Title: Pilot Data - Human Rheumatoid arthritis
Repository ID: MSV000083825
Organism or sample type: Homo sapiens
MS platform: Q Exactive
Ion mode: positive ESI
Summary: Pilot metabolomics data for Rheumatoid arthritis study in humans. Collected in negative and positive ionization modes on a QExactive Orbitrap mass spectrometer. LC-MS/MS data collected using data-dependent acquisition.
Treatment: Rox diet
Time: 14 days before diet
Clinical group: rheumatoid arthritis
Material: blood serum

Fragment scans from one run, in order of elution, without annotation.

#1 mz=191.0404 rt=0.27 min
strong (>30%): 191.0406
medium (5-30%): 173.0300
weak (<5%): 62.9822

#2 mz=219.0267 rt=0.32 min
strong (>30%): 159.0508 177.0611
medium (5-30%): 62.9822 82.9451 85.0286 86.9932 116.9863
weak (<5%): 98.9189 98.9756 134.9982 135.0540 142.1641 156.9284 202.0556 211.8488

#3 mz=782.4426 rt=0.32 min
strong (>30%): 80.9481 196.8656 256.8210
medium (5-30%): 82.9451 138.9067 140.9040 198.8628 200.8599 254.8234 258.8185 314.7808 316.7783 372.7378 374.7383 430.7000 432.6935
weak (<5%): 93.9447 115.1019

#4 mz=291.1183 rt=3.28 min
strong (>30%): 291.1183
medium (5-30%): 215.0662 223.0923 233.0766 251.0874
weak (<5%): 55.0684 61.9757 143.8943 223.0565 271.1128 289.1239

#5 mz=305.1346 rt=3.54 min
strong (>30%): 237.0713 305.1336
medium (5-30%): 115.9904 143.0138 211.1127 212.7999 219.0607 280.9953
weak (<5%): 99.9515

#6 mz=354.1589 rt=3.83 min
strong (>30%): 245.0701 313.1325 331.1432
medium (5-30%): 227.0595 263.0803
weak (<5%): 354.1596

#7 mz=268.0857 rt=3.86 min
strong (>30%): 227.0592 245.0700 263.0804
medium (5-30%): 171.0334 189.0436
weak (<5%): 175.9490 209.0489 268.0858

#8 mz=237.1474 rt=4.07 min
strong (>30%): 237.1476
medium (5-30%): 135.0810 181.0855 195.1378 213.9236
weak (<5%): 69.0805 71.0244

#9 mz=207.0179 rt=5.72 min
strong (>30%): 115.9642 133.9747
medium (5-30%): 116.9721 165.9911 184.0017
weak (<5%): 156.9908

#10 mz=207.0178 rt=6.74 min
strong (>30%): 115.9642 133.9747
medium (5-30%): 156.9908 165.9911 184.0017
weak (<5%): 116.9720

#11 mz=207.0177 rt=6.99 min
strong (>30%): 115.9642 133.9748
medium (5-30%): 165.9913 184.0018
weak (<5%): 116.9721 156.9909

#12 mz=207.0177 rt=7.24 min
strong (>30%): 115.9642 133.9748
medium (5-30%): 116.9721 165.9913 184.0018
weak (<5%): 156.9910

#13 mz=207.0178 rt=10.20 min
strong (>30%): 115.9642 133.9748
medium (5-30%): 116.9720 165.9911 184.0017
weak (<5%): 156.9909 165.1136

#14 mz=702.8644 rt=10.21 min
strong (>30%): 90.9769 158.9645 226.9520
medium (5-30%): 184.0731 362.9283 553.3445
weak (<5%): 80.9124 92.0151 294.7243 294.9402 405.3296 444.1544 586.6102 699.9198
